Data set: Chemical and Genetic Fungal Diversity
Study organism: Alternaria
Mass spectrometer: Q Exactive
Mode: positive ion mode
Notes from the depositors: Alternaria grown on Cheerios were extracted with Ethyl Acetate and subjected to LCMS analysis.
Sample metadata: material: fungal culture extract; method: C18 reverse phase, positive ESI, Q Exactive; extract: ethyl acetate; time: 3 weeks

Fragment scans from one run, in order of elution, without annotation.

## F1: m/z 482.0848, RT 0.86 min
MAJOR (> 40 %): 283.026, 280.038, 265.015, 257.010, 256.002, 254.022, 238.999, 152.056, 55.935. MODERATE (10–40 %): 368.055, 350.146, 298.049, 297.042, 296.032, 279.031, 271.024, 270.017, 268.005, 255.030, 253.015, 242.994, 241.986, 228.008, 224.984, 223.976, 217.987, 217.015, 216.007, 205.080, 201.992, 200.984, 199.005, 197.997, 90.948, 72.937, 71.929.

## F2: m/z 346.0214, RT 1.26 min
MAJOR (> 40 %): 346.021. MINOR (≤ 10 %): 243.073, 226.038, 144.958, 123.044, 102.091, 95.049, 86.096, 83.049, 81.070, 81.033, 70.065.

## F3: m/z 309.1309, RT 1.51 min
MAJOR (> 40 %): 236.055. MODERATE (10–40 %): 261.007, 233.012, 230.982, 207.064. MINOR (≤ 10 %): 291.193, 286.084, 273.074, 269.098, 249.074, 245.080, 239.088, 237.059, 231.064, 226.950, 219.064, 212.971, 193.122, 191.069, 183.944, 123.043, 110.059, 109.065, 95.085, 81.070, 70.065.

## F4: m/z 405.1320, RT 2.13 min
MAJOR (> 40 %): 258.064, 240.054. MODERATE (10–40 %): 214.074. MINOR (≤ 10 %): 361.169, 309.111, 291.101, 281.080, 276.075, 263.070, 259.068, 241.057, 232.085, 222.043, 212.059, 196.064, 69.979.

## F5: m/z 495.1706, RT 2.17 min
MAJOR (> 40 %): 270.071, 201.013. MODERATE (10–40 %): 157.023. MINOR (≤ 10 %): 271.074, 252.060, 202.017, 62.982.

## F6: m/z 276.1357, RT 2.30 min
MAJOR (> 40 %): 70.065. MODERATE (10–40 %): 259.059, 231.065. MINOR (≤ 10 %): 276.134, 258.112, 258.082, 257.080, 233.080, 205.086, 203.070, 177.090, 175.075, 163.072, 71.068.

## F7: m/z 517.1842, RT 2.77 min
MAJOR (> 40 %): 296.080. MODERATE (10–40 %): 517.184, 278.069. MINOR (≤ 10 %): 499.175, 448.126, 319.095, 314.090, 311.044, 297.083, 293.033, 279.072, 269.034, 254.069, 236.059.

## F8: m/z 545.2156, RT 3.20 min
MAJOR (> 40 %): 310.095, 292.085. MODERATE (10–40 %): 545.216, 476.158. MINOR (≤ 10 %): 527.205, 333.111, 328.106, 311.098, 293.088, 276.120, 274.074, 241.038.

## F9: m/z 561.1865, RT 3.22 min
MAJOR (> 40 %): 326.067, 308.057. MODERATE (10–40 %): 349.083, 309.060, 308.146, 290.046, 276.120, 207.062. MINOR (≤ 10 %): 561.187, 543.176, 542.169, 492.130, 474.118, 473.111, 377.112, 376.107, 350.087, 331.074, 327.071, 325.059, 310.096, 308.181, 307.170, 307.049, 306.167, 292.085, 291.049, 283.049, 279.110, 277.123, 257.010, 163.073, 70.065.

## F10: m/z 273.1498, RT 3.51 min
MAJOR (> 40 %): 273.149, 215.076. MODERATE (10–40 %): 216.082, 214.073.

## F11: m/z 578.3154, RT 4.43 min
MAJOR (> 40 %): 308.182, 293.125. MODERATE (10–40 %): 309.186. MINOR (≤ 10 %): 310.189, 308.122, 294.202, 294.129, 292.186, 292.151, 290.172.

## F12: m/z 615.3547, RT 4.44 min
MAJOR (> 40 %): 330.164. MODERATE (10–40 %): 148.034, 130.024. MINOR (≤ 10 %): 595.348, 366.140, 348.125, 331.168, 325.153, 324.147, 308.181, 282.207, 264.196, 253.047, 240.034, 222.024, 204.060, 186.050, 184.008, 160.027, 86.060, 70.065, 62.982.
